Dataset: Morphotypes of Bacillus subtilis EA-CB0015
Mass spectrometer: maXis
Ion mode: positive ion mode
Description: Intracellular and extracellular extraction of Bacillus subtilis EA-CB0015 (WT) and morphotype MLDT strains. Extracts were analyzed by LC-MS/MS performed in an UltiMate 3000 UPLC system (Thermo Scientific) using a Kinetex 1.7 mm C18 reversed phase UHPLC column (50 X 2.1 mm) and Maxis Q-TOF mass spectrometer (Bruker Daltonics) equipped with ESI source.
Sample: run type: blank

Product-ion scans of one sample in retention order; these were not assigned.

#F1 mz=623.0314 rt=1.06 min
ProductMz = 540.006; 623.032; 477.989; 558.017; 393.971; 475.993; 455.988; 413.976; 415.972; 331.954; 541.008; 351.960; 289.945; 353.956; 457.983; 291.940; 287.948; 395.966; 329.960; 311.946; 333.948; 478.986
Abundance = 100; 97; 41; 34; 23; 22; 18; 15; 13; 12; 11; 11; 6; 6; 5; 5; 5; 4; 4; 4; 4; 4

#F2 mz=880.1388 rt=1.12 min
ProductMz = 259.116; 644.009; 260.119; 645.013; 245.091; 622.027; 261.119
Abundance = 100; 29; 13; 6; 5; 3; 3

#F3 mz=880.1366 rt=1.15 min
ProductMz = 259.115; 644.015; 260.118; 263.140; 645.015
Abundance = 100; 27; 12; 5; 3

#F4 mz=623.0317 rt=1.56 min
ProductMz = 540.006; 623.032; 477.990; 558.018; 393.970; 475.994; 455.988; 415.973; 413.975; 331.954; 541.010; 351.961; 457.981; 289.943; 478.991; 353.957; 291.940; 290.928; 395.965; 287.947; 329.958; 333.949
Abundance = 100; 87; 42; 35; 23; 22; 21; 15; 15; 12; 11; 9; 7; 7; 6; 5; 5; 4; 4; 4; 4; 4

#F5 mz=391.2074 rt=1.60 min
ProductMz = 230.140; 212.126; 231.140; 307.166; 355.191; 242.105; 129.106; 164.105; 170.082; 116.073; 229.150; 204.125; 216.127; 309.177; 136.068; 100.022; 146.060; 172.081; 248.149; 231.094; 355.159; 113.022
Abundance = 100; 19; 19; 18; 14; 13; 11; 11; 10; 10; 10; 9; 8; 8; 8; 7; 7; 7; 7; 7; 7; 7

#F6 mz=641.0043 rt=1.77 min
ProductMz = 602.022; 603.034; 539.995; 582.012; 228.114; 426.173; 437.253; 440.182; 411.235; 426.908; 596.604; 471.173; 170.047; 508.237; 227.182; 309.895; 328.145; 637.967; 443.457; 253.119; 435.982; 639.281
Abundance = 100; 14; 11; 8; 8; 8; 8; 8; 7; 7; 7; 7; 7; 7; 7; 7; 6; 6; 6; 6; 6; 6

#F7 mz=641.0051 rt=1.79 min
ProductMz = 602.028; 582.002; 641.012; 518.005; 603.024; 631.140; 248.987; 542.016; 562.008; 186.113; 337.205; 272.986; 201.121; 538.008; 602.982; 604.027; 479.956; 519.012; 462.834; 637.989; 223.108; 443.158
Abundance = 100; 14; 14; 13; 12; 9; 9; 8; 7; 7; 7; 6; 6; 6; 6; 6; 6; 6; 6; 6; 5; 5

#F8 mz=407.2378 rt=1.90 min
ProductMz = 230.139; 323.195; 212.130; 196.136; 164.107; 137.060; 353.204; 194.114; 371.213; 258.133; 136.062; 231.145; 210.117; 372.224; 229.163; 128.107; 240.125; 170.118; 216.057; 126.052; 212.103; 120.085
Abundance = 100; 52; 43; 39; 28; 22; 21; 20; 18; 15; 14; 14; 13; 12; 11; 11; 11; 9; 8; 8; 8; 8

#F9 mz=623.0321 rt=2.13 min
ProductMz = 540.006; 623.032; 477.989; 558.016; 393.970; 475.993; 455.986; 413.978; 415.972; 331.954; 541.009; 351.958; 457.980; 289.942; 478.988; 291.939; 353.958; 333.952; 287.947; 559.019; 269.937; 395.969
Abundance = 100; 94; 42; 35; 24; 23; 21; 15; 15; 13; 11; 10; 7; 7; 6; 5; 5; 5; 5; 4; 4; 4

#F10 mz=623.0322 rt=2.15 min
ProductMz = 540.007; 623.032; 477.990; 558.017; 455.987; 475.994; 393.972; 413.977; 331.955; 415.973; 541.006; 351.960; 457.985; 289.942; 353.956; 373.965; 287.949; 333.950; 329.958; 478.984; 395.967; 290.929
Abundance = 100; 88; 39; 33; 24; 23; 23; 16; 14; 13; 12; 8; 6; 6; 5; 5; 5; 5; 4; 4; 4; 4

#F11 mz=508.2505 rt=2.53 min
ProductMz = 230.141; 216.122; 279.139; 424.207; 150.091; 425.212; 196.132; 194.119; 129.100; 221.130; 213.121; 180.102; 213.088; 292.203; 311.125; 328.696; 235.145; 436.209; 212.116; 307.131; 454.217; 215.102
Abundance = 100; 52; 50; 46; 35; 29; 29; 29; 27; 24; 23; 22; 21; 21; 21; 20; 20; 20; 19; 18; 18; 18

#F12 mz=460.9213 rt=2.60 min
ProductMz = 229.155; 129.068; 129.105; 215.141; 209.089; 181.097; 230.163; 241.088; 324.176; 341.185; 101.073; 226.117; 102.056; 136.076; 240.096; 244.125; 112.081; 253.153; 231.166; 357.246; 229.125; 238.120
Abundance = 100; 45; 36; 31; 28; 19; 18; 17; 17; 16; 16; 15; 14; 14; 13; 12; 12; 12; 12; 11; 11; 11

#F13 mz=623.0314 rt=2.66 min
ProductMz = 540.006; 623.032; 477.989; 558.016; 393.972; 475.994; 455.987; 415.972; 413.976; 331.954; 541.008; 351.959; 457.985; 289.943; 353.957; 478.987; 395.965; 373.964; 559.021; 291.940; 269.937; 333.949
Abundance = 100; 94; 45; 35; 25; 23; 21; 17; 15; 13; 12; 9; 8; 8; 5; 5; 5; 4; 4; 4; 4; 4

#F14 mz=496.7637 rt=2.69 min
ProductMz = 183.151; 211.144; 110.073; 252.108; 323.180; 480.221; 351.178; 381.150; 175.110; 438.173; 184.155; 215.139; 129.103; 267.109; 224.115; 324.128; 167.092; 195.087; 234.099; 481.216; 452.219; 226.157
Abundance = 100; 52; 27; 20; 15; 14; 12; 12; 12; 10; 9; 9; 9; 8; 7; 7; 7; 7; 7; 7; 6; 6

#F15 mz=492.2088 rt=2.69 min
ProductMz = 263.140; 264.143; 184.077; 229.155; 183.150; 213.123; 230.077; 110.074; 196.066; 183.123; 222.090; 185.056; 200.100; 239.112; 147.064; 213.087; 211.152; 202.082; 217.134; 327.125; 268.089; 129.103
Abundance = 100; 26; 21; 17; 17; 17; 15; 14; 12; 11; 11; 10; 9; 9; 9; 9; 9; 9; 8; 8; 8; 8

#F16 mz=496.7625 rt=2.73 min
ProductMz = 183.151; 110.072; 215.139; 252.107; 211.144; 129.108; 226.155; 166.087; 351.175; 224.108; 152.070; 254.112; 229.156; 263.139; 210.075; 212.108; 132.106; 195.081; 133.063; 184.151; 221.135; 323.181
Abundance = 100; 40; 34; 32; 29; 18; 18; 16; 15; 14; 14; 14; 13; 12; 11; 11; 11; 11; 10; 10; 10; 10

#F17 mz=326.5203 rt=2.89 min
ProductMz = 170.062; 120.081; 244.168; 159.096; 132.081; 231.151; 171.069; 147.112; 228.173; 226.151; 199.141; 227.140; 318.217; 130.067; 142.067; 144.086; 130.086; 129.103; 232.114; 259.144; 185.165; 263.101
Abundance = 100; 34; 28; 28; 24; 21; 19; 16; 15; 13; 13; 13; 11; 11; 11; 10; 10; 9; 8; 8; 7; 7

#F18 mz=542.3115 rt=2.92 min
ProductMz = 143.118; 171.117; 229.156; 311.170; 410.245; 169.137; 197.133; 240.133; 228.136; 215.137; 129.104; 197.162; 159.082; 283.185; 200.142; 185.096; 382.249; 230.161; 213.085; 460.258; 172.114; 297.153
Abundance = 100; 73; 52; 49; 45; 32; 32; 29; 24; 24; 20; 20; 20; 19; 19; 18; 18; 18; 18; 18; 18; 17

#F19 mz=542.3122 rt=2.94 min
ProductMz = 143.120; 171.116; 311.169; 254.152; 400.256; 240.138; 410.243; 197.167; 229.157; 284.161; 129.101; 228.136; 201.123; 173.126; 315.168; 169.136; 159.080; 222.123; 382.247; 509.314; 247.134; 110.072
Abundance = 100; 77; 42; 38; 37; 31; 31; 31; 30; 27; 27; 25; 24; 22; 21; 21; 20; 20; 18; 17; 17; 16

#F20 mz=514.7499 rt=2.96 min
ProductMz = 211.110; 141.103; 186.124; 129.104; 268.131; 187.072; 229.155; 212.107; 244.093; 325.147; 102.057; 169.101; 213.117; 171.115; 211.079; 243.138; 230.155; 297.155; 259.093; 195.117; 200.138; 155.079
Abundance = 100; 34; 33; 28; 23; 17; 17; 14; 13; 11; 10; 10; 9; 9; 8; 8; 8; 8; 8; 8; 7; 7

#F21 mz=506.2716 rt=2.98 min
ProductMz = 310.175; 213.123; 407.231; 195.114; 169.134; 197.128; 214.131; 311.179; 126.057; 229.155; 294.182; 408.235; 263.139; 196.116; 116.072; 230.136; 129.103; 181.087; 127.089; 209.127; 239.140; 227.107
Abundance = 100; 79; 47; 33; 30; 22; 20; 16; 12; 12; 11; 9; 9; 7; 7; 7; 6; 6; 6; 5; 5; 5

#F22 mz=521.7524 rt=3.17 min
ProductMz = 283.139; 263.141; 220.095; 203.066; 169.098; 133.062; 256.142; 284.143; 202.084; 360.192; 233.128; 214.083; 368.225; 130.071; 141.103; 261.127; 186.088; 493.271; 410.183; 136.076; 263.106; 245.110
Abundance = 100; 68; 51; 42; 42; 36; 35; 30; 30; 29; 29; 25; 24; 22; 22; 19; 19; 19; 18; 17; 17; 16

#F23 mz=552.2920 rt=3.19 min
ProductMz = 529.299; 319.163; 204.133; 215.105; 120.082; 262.118; 235.107; 187.110; 530.304; 326.171; 377.145; 183.150; 320.163; 169.099; 217.097; 432.242; 301.154; 476.214; 186.124; 448.218; 263.103; 211.146
Abundance = 100; 92; 51; 49; 43; 41; 41; 31; 30; 25; 24; 22; 21; 19; 17; 16; 14; 14; 13; 12; 11; 11

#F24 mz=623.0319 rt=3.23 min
ProductMz = 540.006; 623.033; 477.990; 558.016; 393.971; 475.995; 455.987; 413.976; 415.974; 331.954; 541.009; 351.960; 457.984; 289.944; 291.939; 373.965; 125.993; 269.938; 290.927; 353.957; 395.966; 559.019
Abundance = 100; 87; 39; 33; 23; 23; 20; 14; 14; 12; 10; 9; 6; 6; 5; 4; 4; 4; 4; 4; 4; 4

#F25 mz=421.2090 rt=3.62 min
ProductMz = 243.088; 378.150; 244.091; 257.105; 379.157; 272.136; 234.127; 375.229; 327.937; 216.082; 304.956; 159.092; 318.208; 131.060; 107.054; 239.023; 243.051; 188.041; 313.212; 261.972; 274.155; 273.178
Abundance = 100; 48; 26; 13; 8; 6; 5; 4; 4; 4; 4; 4; 4; 4; 4; 4; 4; 4; 4; 4; 4; 4

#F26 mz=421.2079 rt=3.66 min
ProductMz = 243.089; 378.154; 244.093; 379.151; 166.081; 313.212; 230.140; 173.089; 136.080; 156.073; 295.102; 380.161; 357.038; 240.056; 312.091; 251.896; 188.083; 341.237; 419.242; 329.138; 224.946; 120.084
Abundance = 100; 32; 16; 13; 7; 6; 5; 5; 5; 5; 5; 5; 4; 4; 4; 4; 4; 4; 4; 4; 4; 4

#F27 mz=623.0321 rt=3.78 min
ProductMz = 540.006; 623.032; 477.989; 558.017; 475.993; 393.971; 455.989; 413.976; 415.972; 331.955; 541.008; 351.958; 289.944; 457.984; 287.947; 269.937; 290.929; 353.954; 478.982; 373.962; 333.947; 395.963
Abundance = 100; 95; 43; 37; 25; 25; 21; 17; 16; 14; 12; 9; 8; 7; 6; 5; 5; 5; 5; 5; 5; 4

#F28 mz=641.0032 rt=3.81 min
ProductMz = 602.027; 640.999; 603.006; 582.013; 103.007; 320.164; 637.978; 603.046; 322.102; 388.152; 387.709; 511.205; 519.996; 362.916; 167.083; 353.975; 539.997; 388.183; 138.055; 617.969; 308.001; 410.031
Abundance = 100; 14; 12; 11; 10; 10; 9; 9; 8; 8; 8; 8; 7; 7; 7; 7; 7; 6; 6; 6; 6; 6

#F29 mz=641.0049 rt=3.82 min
ProductMz = 602.022; 603.034; 518.000; 641.005; 156.084; 239.141; 582.029; 435.978; 281.117; 187.082; 601.504; 460.980; 362.250; 155.011; 540.998; 455.984; 385.152; 540.006; 198.136; 265.164; 412.830; 613.171
Abundance = 100; 35; 15; 14; 13; 11; 11; 11; 11; 9; 8; 8; 8; 8; 8; 8; 7; 7; 7; 7; 7; 7

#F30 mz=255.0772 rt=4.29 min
ProductMz = 181.076; 227.080; 228.085; 209.071; 223.083; 182.076; 117.999; 154.972; 182.035; 156.069; 178.101; 195.098; 132.961; 202.905
Abundance = 100; 100; 17; 12; 10; 8; 6; 6; 6; 6; 6; 6; 6; 5

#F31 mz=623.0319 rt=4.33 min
ProductMz = 540.006; 623.031; 477.989; 558.016; 393.970; 475.994; 455.987; 415.972; 413.977; 331.954; 541.010; 351.960; 289.945; 457.984; 290.928; 395.967; 353.956; 269.938; 329.960; 291.939; 478.986; 373.962
Abundance = 100; 93; 41; 34; 25; 24; 22; 16; 16; 12; 11; 9; 8; 8; 5; 5; 5; 5; 5; 5; 5; 4

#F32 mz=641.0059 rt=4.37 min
ProductMz = 602.025; 622.037; 603.040; 641.012; 379.018; 391.054; 581.988; 637.971; 213.076; 190.958; 528.983; 638.025; 294.055; 206.924; 432.799
Abundance = 100; 19; 18; 14; 9; 9; 9; 8; 8; 8; 8; 7; 7; 7; 7

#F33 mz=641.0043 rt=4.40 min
ProductMz = 602.027; 603.032; 582.017; 619.962; 518.001; 466.083; 428.170; 238.029; 457.995; 359.006; 637.969; 307.070; 323.127; 561.999; 216.990; 567.857; 455.968
Abundance = 100; 21; 18; 16; 16; 15; 14; 13; 11; 10; 10; 10; 10; 10; 10; 10; 10

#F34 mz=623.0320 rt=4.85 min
ProductMz = 540.006; 623.033; 477.989; 558.018; 393.970; 475.994; 455.988; 413.976; 415.973; 331.953; 541.008; 351.959; 457.984; 289.944; 291.940; 478.986; 287.946; 353.957; 333.950; 311.948; 395.968; 269.939
Abundance = 100; 90; 42; 33; 25; 25; 21; 16; 15; 14; 12; 10; 8; 7; 6; 5; 5; 5; 4; 4; 4; 4

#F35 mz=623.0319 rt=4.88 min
ProductMz = 540.005; 623.032; 477.989; 558.016; 393.971; 475.993; 455.987; 413.978; 331.955; 541.006; 415.972; 351.960; 457.983; 289.945; 353.956; 329.958; 395.965; 269.939; 287.949; 559.018; 290.929; 291.938
Abundance = 100; 93; 43; 31; 25; 25; 21; 16; 13; 13; 12; 9; 8; 7; 6; 6; 5; 5; 5; 5; 4; 4

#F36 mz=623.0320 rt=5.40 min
ProductMz = 540.007; 623.031; 477.990; 558.017; 475.994; 393.971; 455.985; 413.977; 415.971; 331.955; 541.011; 351.959; 289.944; 457.982; 353.953; 291.939; 287.946; 478.989; 125.993; 391.976; 352.946; 329.958
Abundance = 100; 95; 41; 37; 28; 26; 22; 18; 18; 13; 11; 11; 9; 8; 6; 5; 5; 5; 5; 5; 5; 4

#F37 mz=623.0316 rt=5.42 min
ProductMz = 540.006; 623.033; 477.989; 558.017; 393.971; 475.994; 455.988; 413.978; 415.973; 331.955; 541.009; 351.960; 289.941; 457.985; 478.991; 269.937; 353.955; 373.965; 559.019; 291.939; 395.965; 352.944
Abundance = 100; 84; 36; 35; 26; 24; 22; 16; 15; 12; 12; 10; 8; 7; 6; 5; 5; 4; 4; 4; 4; 4

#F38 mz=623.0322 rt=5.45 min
ProductMz = 540.007; 623.032; 477.990; 558.016; 393.972; 475.995; 455.988; 415.974; 413.976; 541.009; 331.954; 351.960; 289.944; 457.982; 269.937; 478.991; 329.958; 395.969; 353.956; 373.964; 291.939; 333.951
Abundance = 100; 84; 39; 35; 25; 25; 19; 15; 15; 13; 13; 10; 8; 7; 5; 5; 5; 5; 5; 5; 5; 5

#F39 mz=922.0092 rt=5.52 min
ProductMz = 922.012; 616.353; 209.022; 662.771; 790.006; 99.030; 213.086; 382.054; 195.099; 426.260; 541.957; 500.895; 289.951; 773.073; 860.008
Abundance = 100; 3; 3; 3; 3; 2; 2; 2; 2; 2; 2; 2; 2; 2; 2

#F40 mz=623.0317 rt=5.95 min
ProductMz = 540.005; 623.031; 477.988; 558.017; 393.971; 475.993; 455.985; 415.972; 331.953; 413.975; 541.009; 351.961; 289.942; 457.987; 478.988; 353.954; 329.958; 290.926; 559.019; 373.964; 287.949; 311.945
Abundance = 100; 95; 42; 32; 26; 24; 23; 16; 15; 14; 14; 10; 9; 5; 5; 5; 5; 5; 4; 4; 4; 4

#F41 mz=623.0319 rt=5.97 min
ProductMz = 540.006; 623.031; 477.989; 558.017; 455.987; 393.971; 475.993; 413.975; 415.972; 331.954; 541.012; 351.959; 289.943; 457.985; 290.926; 478.991; 353.953; 395.965; 373.964; 329.958; 291.938; 269.934
Abundance = 100; 95; 42; 35; 26; 25; 25; 17; 14; 13; 12; 10; 8; 6; 6; 6; 6; 5; 5; 5; 5; 5

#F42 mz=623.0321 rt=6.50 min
ProductMz = 540.006; 623.032; 477.990; 558.017; 475.995; 393.970; 455.988; 415.972; 413.975; 541.009; 331.954; 351.961; 457.982; 353.954; 289.944; 395.967; 269.940; 125.994; 478.985; 329.957; 311.948; 287.950
Abundance = 100; 81; 41; 34; 23; 23; 21; 17; 14; 12; 11; 8; 8; 6; 6; 5; 5; 4; 4; 4; 4; 4

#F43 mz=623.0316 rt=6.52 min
ProductMz = 540.006; 623.032; 477.989; 558.018; 393.971; 475.992; 455.986; 413.977; 331.953; 541.008; 415.975; 351.960; 457.982; 289.944; 353.956; 373.964; 329.956; 204.974; 559.019; 395.966; 291.941; 125.992
Abundance = 100; 94; 41; 33; 28; 23; 23; 17; 14; 13; 12; 10; 9; 8; 7; 6; 5; 5; 5; 5; 5; 5

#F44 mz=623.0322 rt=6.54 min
ProductMz = 540.006; 623.032; 477.988; 558.017; 475.993; 393.971; 455.986; 415.971; 413.978; 541.006; 331.954; 351.960; 289.944; 457.983; 333.947; 329.958; 287.946; 395.969; 291.938; 290.926; 478.991; 353.957
Abundance = 100; 81; 37; 28; 26; 25; 21; 16; 15; 13; 13; 12; 8; 6; 6; 6; 5; 5; 5; 5; 4; 4

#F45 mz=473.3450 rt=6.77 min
ProductMz = 473.343; 363.168; 307.103; 251.044; 250.186; 142.944; 179.114; 144.941; 155.107; 130.109; 259.056; 179.067; 282.029; 256.825; 328.275
Abundance = 100; 12; 11; 10; 6; 5; 5; 5; 4; 4; 4; 4; 4; 4; 4

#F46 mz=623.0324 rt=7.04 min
ProductMz = 540.007; 623.032; 477.988; 558.016; 393.970; 475.994; 455.986; 415.972; 331.954; 413.977; 541.009; 351.961; 289.943; 353.955; 457.982; 333.952; 478.987; 287.949; 373.966; 274.933; 269.936; 291.938
Abundance = 100; 78; 38; 35; 26; 23; 20; 12; 12; 12; 12; 9; 8; 5; 5; 5; 5; 5; 5; 4; 4; 4

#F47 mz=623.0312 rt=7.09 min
ProductMz = 540.006; 623.032; 477.989; 558.016; 475.994; 393.971; 455.986; 413.977; 415.972; 541.009; 331.955; 289.943; 351.960; 457.982; 395.964; 373.964; 353.956; 287.950; 478.985; 559.018; 311.949; 125.993
Abundance = 100; 84; 37; 34; 24; 22; 20; 16; 13; 12; 11; 8; 8; 6; 5; 5; 5; 5; 5; 4; 4; 4

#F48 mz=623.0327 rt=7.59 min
ProductMz = 540.005; 623.033; 477.990; 558.017; 475.993; 393.971; 455.989; 413.978; 415.972; 331.953; 541.010; 351.959; 457.986; 289.942; 478.988; 353.954; 290.927; 333.948; 391.974; 373.965; 311.948; 395.966
Abundance = 100; 94; 39; 31; 22; 21; 20; 18; 16; 15; 14; 11; 8; 8; 7; 7; 5; 5; 4; 4; 4; 4

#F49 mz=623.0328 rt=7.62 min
ProductMz = 540.007; 623.032; 477.990; 558.017; 475.996; 393.973; 455.987; 415.973; 413.978; 541.009; 331.956; 351.961; 373.960; 289.944; 395.967; 457.984; 287.949; 353.956; 125.993; 559.022; 329.958; 333.950
Abundance = 100; 86; 35; 33; 25; 25; 23; 15; 15; 13; 11; 10; 7; 6; 6; 6; 5; 5; 5; 4; 4; 4

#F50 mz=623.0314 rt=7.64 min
ProductMz = 540.006; 623.033; 477.988; 558.015; 475.993; 393.970; 455.987; 413.978; 415.972; 331.956; 541.009; 351.961; 289.942; 478.987; 395.970; 457.980; 291.940; 269.939; 559.015; 287.949; 290.928; 353.956
Abundance = 100; 85; 44; 38; 28; 26; 20; 16; 15; 13; 12; 10; 8; 7; 6; 6; 6; 6; 6; 5; 5; 5

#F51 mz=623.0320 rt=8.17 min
ProductMz = 540.006; 623.033; 477.989; 558.017; 393.972; 475.995; 455.989; 413.976; 331.953; 415.973; 351.960; 289.943; 541.010; 290.928; 478.987; 457.982; 395.966; 559.019; 274.935; 353.956; 287.945; 245.937
Abundance = 100; 78; 37; 30; 25; 23; 18; 16; 13; 13; 11; 9; 8; 6; 5; 5; 5; 5; 5; 4; 4; 4

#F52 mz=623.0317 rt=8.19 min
ProductMz = 540.007; 623.032; 477.990; 558.015; 475.992; 393.969; 455.988; 413.974; 415.972; 331.955; 541.008; 351.959; 353.960; 457.984; 289.945; 287.948; 352.945; 478.990; 395.970; 269.935; 290.926; 329.957
Abundance = 100; 92; 39; 36; 26; 21; 20; 18; 17; 13; 12; 12; 7; 7; 7; 6; 6; 5; 5; 5; 5; 5

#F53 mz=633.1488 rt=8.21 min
ProductMz = 633.148; 223.063; 355.067; 357.067; 287.010; 299.062; 225.062; 285.007; 358.069; 301.061; 375.081; 300.061; 359.028; 356.088; 168.063; 227.046; 224.064; 361.021; 299.034; 305.014; 631.079; 360.031
Abundance = 100; 17; 16; 13; 10; 10; 10; 10; 10; 10; 6; 6; 6; 5; 5; 5; 5; 5; 4; 4; 4; 4

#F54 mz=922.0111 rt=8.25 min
ProductMz = 922.004; 140.064; 323.145; 591.060; 205.129; 692.446; 677.958; 779.490; 239.089; 247.169; 137.137; 430.996; 194.094; 229.050; 572.704; 274.777; 645.083
Abundance = 100; 9; 8; 7; 7; 7; 5; 5; 5; 5; 5; 5; 5; 5; 5; 5; 4

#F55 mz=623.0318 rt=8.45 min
ProductMz = 540.007; 623.032; 477.990; 558.018; 475.993; 393.969; 455.987; 413.975; 541.010; 415.971; 331.953; 478.985; 289.943; 351.958; 457.984; 559.020; 269.938; 290.926; 223.051; 395.969; 333.949; 125.993
Abundance = 100; 97; 36; 35; 26; 25; 20; 15; 14; 12; 12; 7; 7; 7; 6; 6; 6; 5; 5; 5; 4; 4

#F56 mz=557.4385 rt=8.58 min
ProductMz = 557.436; 284.818; 191.070; 365.169; 323.150; 235.134; 145.103; 177.091; 143.083; 121.031; 332.152; 162.917
Abundance = 100; 8; 7; 6; 5; 5; 4; 4; 4; 4; 4; 4

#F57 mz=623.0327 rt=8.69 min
ProductMz = 540.007; 623.033; 477.991; 558.018; 475.994; 393.970; 455.988; 415.971; 413.978; 331.954; 351.960; 457.981; 541.008; 289.943; 125.992; 478.989; 353.956; 204.974; 395.966; 269.936; 373.964; 311.945
Abundance = 100; 97; 43; 39; 28; 28; 23; 17; 16; 14; 10; 9; 8; 7; 6; 6; 6; 5; 5; 5; 5; 5

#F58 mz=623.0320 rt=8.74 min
ProductMz = 540.007; 623.033; 477.990; 558.017; 393.969; 475.993; 455.988; 413.976; 415.971; 331.952; 541.009; 289.944; 351.960; 457.983; 291.937; 353.952; 290.926; 287.945; 395.967; 559.012; 373.964; 478.986
Abundance = 100; 78; 40; 31; 27; 26; 21; 18; 17; 14; 14; 11; 10; 7; 7; 6; 6; 6; 5; 5; 5; 4

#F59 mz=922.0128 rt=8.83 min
ProductMz = 922.017; 583.326; 251.130; 121.100; 287.999; 789.983; 190.906; 303.023; 406.908; 369.331; 251.070; 184.882; 177.088; 202.032; 295.293; 401.263; 702.417; 359.102; 393.187; 277.214; 615.874; 376.246
Abundance = 100; 8; 7; 6; 5; 5; 5; 4; 4; 4; 4; 4; 4; 4; 4; 4; 4; 4; 4; 3; 3; 3

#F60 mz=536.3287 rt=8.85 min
ProductMz = 309.105; 253.040; 282.277; 365.166; 421.229; 310.115; 283.280; 366.168; 281.293; 422.224; 254.050; 381.798; 499.260; 299.308; 271.057; 328.116; 147.116; 291.088; 123.045; 153.094; 285.819; 368.373
Abundance = 100; 94; 81; 74; 19; 18; 17; 14; 12; 11; 10; 9; 8; 7; 6; 6; 6; 6; 5; 5; 5; 5
